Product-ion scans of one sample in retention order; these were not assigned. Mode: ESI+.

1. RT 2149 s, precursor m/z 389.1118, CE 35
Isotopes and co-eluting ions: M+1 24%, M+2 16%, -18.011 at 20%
1. 296.977 [1.00]
2. 371.010 [0.18]
3. 149.138 [0.11]
4. 325.197 [0.06]
5. 343.074 [0.05]
6. 344.143 [0.05]
7. 223.081 [0.05]

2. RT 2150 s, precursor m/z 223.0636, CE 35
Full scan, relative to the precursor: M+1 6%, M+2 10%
1. 207.021 [1.00]
2. 208.134 [0.21]
3. 209.086 [0.07]
4. 182.951 [0.05]

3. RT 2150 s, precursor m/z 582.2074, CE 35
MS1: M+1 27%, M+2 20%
1. 370.954 [1.00]
2. 518.900 [0.19]
3. 355.196 [0.18]
4. 223.161 [0.04]

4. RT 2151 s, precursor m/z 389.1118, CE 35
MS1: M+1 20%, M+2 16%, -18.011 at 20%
1. 296.924 [1.00]
2. 370.968 [0.19]
3. 149.178 [0.11]
4. 325.087 [0.08]
5. 166.890 [0.06]
6. 342.881 [0.04]
7. 344.014 [0.04]
8. 223.114 [0.04]
9. 326.221 [0.03]
10. 281.167 [0.03]

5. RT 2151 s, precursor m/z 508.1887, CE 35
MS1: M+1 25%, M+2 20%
1. 444.981 [1.00]
2. 371.053 [0.66]
3. 462.864 [0.52]
4. 296.948 [0.46]
5. 462.098 [0.45]
6. 223.113 [0.29]
7. 149.085 [0.12]
8. 166.951 [0.12]
9. 207.028 [0.06]
10. 490.008 [0.05]
11. 281.092 [0.05]
12. 240.187 [0.03]

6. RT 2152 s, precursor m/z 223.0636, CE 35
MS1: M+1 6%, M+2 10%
1. 207.113 [1.00]
2. 208.138 [0.18]
3. 209.023 [0.08]
4. 183.051 [0.04]

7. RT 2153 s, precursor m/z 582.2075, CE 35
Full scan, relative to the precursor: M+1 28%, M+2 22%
1. 371.011 [1.00]
2. 355.187 [0.16]
3. 518.937 [0.10]
4. 223.135 [0.05]

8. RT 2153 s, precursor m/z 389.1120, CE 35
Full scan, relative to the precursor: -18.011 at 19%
1. 296.987 [1.00]
2. 371.139 [0.15]
3. 149.059 [0.11]
4. 166.807 [0.06]
5. 325.010 [0.06]
6. 342.939 [0.06]
7. 223.067 [0.05]
8. 281.202 [0.04]

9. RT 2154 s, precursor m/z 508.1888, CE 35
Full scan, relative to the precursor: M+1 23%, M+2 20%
1. 444.928 [1.00]
2. 371.091 [0.70]
3. 462.526 [0.64]
4. 296.986 [0.27]
5. 223.083 [0.22]
6. 461.692 [0.13]
7. 149.091 [0.09]
8. 166.861 [0.09]
9. 490.106 [0.07]
10. 281.135 [0.06]
11. 489.132 [0.04]

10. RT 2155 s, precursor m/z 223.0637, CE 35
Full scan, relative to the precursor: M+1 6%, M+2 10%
1. 207.130 [1.00]
2. 208.075 [0.17]
3. 209.029 [0.09]
4. 183.091 [0.05]

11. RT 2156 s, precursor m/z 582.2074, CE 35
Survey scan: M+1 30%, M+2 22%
1. 371.002 [1.00]
2. 355.111 [0.13]
3. 518.770 [0.11]
4. 223.127 [0.04]

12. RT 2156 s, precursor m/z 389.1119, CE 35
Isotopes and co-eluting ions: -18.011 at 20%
1. 296.934 [1.00]
2. 370.917 [0.12]
3. 166.826 [0.08]
4. 343.056 [0.06]
5. 223.063 [0.06]
6. 325.118 [0.05]
7. 281.057 [0.04]
8. 326.109 [0.03]
9. 371.728 [0.03]

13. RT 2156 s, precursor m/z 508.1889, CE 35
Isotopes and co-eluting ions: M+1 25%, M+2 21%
1. 445.093 [1.00]
2. 371.090 [0.80]
3. 296.984 [0.47]
4. 222.983 [0.28]
5. 461.737 [0.21]
6. 444.460 [0.18]
7. 149.099 [0.09]
8. 490.458 [0.07]
9. 463.527 [0.07]
10. 402.471 [0.04]
11. 427.356 [0.04]

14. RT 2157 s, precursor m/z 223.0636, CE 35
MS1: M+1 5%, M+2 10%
1. 207.056 [1.00]
2. 208.078 [0.21]
3. 209.102 [0.09]
4. 182.943 [0.04]

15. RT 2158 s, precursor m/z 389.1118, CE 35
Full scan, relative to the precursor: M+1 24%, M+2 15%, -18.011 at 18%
1. 296.946 [1.00]
2. 371.104 [0.24]
3. 149.067 [0.11]
4. 223.128 [0.10]
5. 166.930 [0.08]
6. 281.166 [0.08]
7. 325.120 [0.05]
8. 326.073 [0.04]
9. 347.803 [0.04]
10. 133.078 [0.03]

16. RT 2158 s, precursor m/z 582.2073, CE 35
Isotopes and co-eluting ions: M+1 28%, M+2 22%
1. 370.952 [1.00]
2. 355.148 [0.16]
3. 518.787 [0.08]
4. 223.130 [0.04]
5. 281.168 [0.03]

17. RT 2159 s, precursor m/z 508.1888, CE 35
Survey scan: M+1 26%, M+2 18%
1. 445.153 [1.00]
2. 462.562 [0.88]
3. 370.915 [0.77]
4. 296.887 [0.40]
5. 223.066 [0.34]
6. 444.358 [0.19]
7. 461.777 [0.12]
8. 166.832 [0.11]
9. 149.131 [0.09]
10. 489.408 [0.08]
11. 357.330 [0.05]
12. 347.720 [0.05]
13. 463.492 [0.04]
14. 281.263 [0.04]
15. 217.172 [0.04]
16. 490.042 [0.03]
17. 321.298 [0.03]

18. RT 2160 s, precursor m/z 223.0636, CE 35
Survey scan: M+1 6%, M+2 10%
1. 207.097 [1.00]
2. 208.129 [0.21]
3. 209.094 [0.09]
4. 183.104 [0.03]

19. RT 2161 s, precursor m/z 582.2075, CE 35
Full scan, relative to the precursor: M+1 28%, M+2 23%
1. 370.985 [1.00]
2. 355.196 [0.14]
3. 518.926 [0.10]
4. 223.144 [0.08]
5. 518.240 [0.04]

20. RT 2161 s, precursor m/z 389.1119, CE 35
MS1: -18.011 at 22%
1. 296.985 [1.00]
2. 371.092 [0.22]
3. 149.185 [0.14]
4. 167.067 [0.08]
5. 325.287 [0.07]
6. 223.056 [0.06]
7. 344.132 [0.06]
8. 326.115 [0.05]
9. 343.099 [0.05]
10. 133.056 [0.03]

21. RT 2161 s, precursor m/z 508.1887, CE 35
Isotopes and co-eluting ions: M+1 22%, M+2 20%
1. 444.944 [1.00]
2. 371.151 [0.40]
3. 297.156 [0.21]
4. 461.907 [0.20]
5. 223.202 [0.15]
6. 166.957 [0.07]
7. 489.664 [0.04]
8. 427.047 [0.04]

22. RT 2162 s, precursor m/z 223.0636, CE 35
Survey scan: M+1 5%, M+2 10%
1. 207.065 [1.00]
2. 208.050 [0.21]
3. 209.057 [0.10]
4. 182.962 [0.04]

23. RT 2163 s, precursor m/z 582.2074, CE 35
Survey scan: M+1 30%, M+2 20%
1. 371.010 [1.00]
2. 355.037 [0.17]
3. 518.877 [0.11]
4. 370.351 [0.06]
5. 223.132 [0.04]
6. 207.081 [0.03]

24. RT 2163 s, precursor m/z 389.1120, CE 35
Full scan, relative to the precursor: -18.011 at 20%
1. 297.049 [1.00]
2. 149.106 [0.16]
3. 371.267 [0.13]
4. 281.049 [0.08]
5. 325.163 [0.07]
6. 166.924 [0.06]
7. 223.145 [0.06]
8. 370.442 [0.06]
9. 342.960 [0.06]
10. 326.150 [0.03]

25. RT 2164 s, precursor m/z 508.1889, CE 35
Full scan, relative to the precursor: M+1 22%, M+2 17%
1. 444.961 [1.00]
2. 462.442 [0.61]
3. 371.136 [0.51]
4. 296.955 [0.32]
5. 223.091 [0.18]
6. 281.348 [0.11]
7. 166.883 [0.06]
8. 149.129 [0.05]
9. 488.784 [0.04]
10. 461.007 [0.04]

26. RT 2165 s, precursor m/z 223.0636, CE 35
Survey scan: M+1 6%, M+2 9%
1. 207.050 [1.00]
2. 208.136 [0.20]
3. 209.087 [0.08]
4. 183.019 [0.04]

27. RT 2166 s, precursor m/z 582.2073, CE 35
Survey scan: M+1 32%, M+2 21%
1. 370.961 [1.00]
2. 355.032 [0.19]
3. 518.788 [0.14]
4. 223.132 [0.05]

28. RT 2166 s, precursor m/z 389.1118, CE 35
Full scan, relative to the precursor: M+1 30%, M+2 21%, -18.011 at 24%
1. 296.970 [1.00]
2. 371.179 [0.15]
3. 149.166 [0.12]
4. 166.816 [0.09]
5. 325.133 [0.09]
6. 342.979 [0.07]
7. 223.108 [0.05]
8. 325.968 [0.05]
9. 344.015 [0.03]

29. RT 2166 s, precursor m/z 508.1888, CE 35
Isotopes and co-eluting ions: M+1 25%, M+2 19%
1. 444.891 [1.00]
2. 371.008 [0.54]
3. 296.972 [0.47]
4. 223.042 [0.24]
5. 461.961 [0.17]
6. 149.115 [0.11]
7. 166.956 [0.08]
8. 490.344 [0.06]
9. 281.040 [0.05]
10. 489.310 [0.04]
11. 195.249 [0.04]

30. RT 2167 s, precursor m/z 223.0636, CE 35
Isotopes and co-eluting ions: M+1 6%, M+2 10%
1. 207.103 [1.00]
2. 208.084 [0.18]
3. 209.018 [0.08]
4. 183.061 [0.03]

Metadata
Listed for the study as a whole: Physcomitrium patens, blank sample
Acquired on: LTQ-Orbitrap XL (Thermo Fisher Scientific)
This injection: tissue: gametophore; treatment: 34S treatment; strain: Gransden
Title: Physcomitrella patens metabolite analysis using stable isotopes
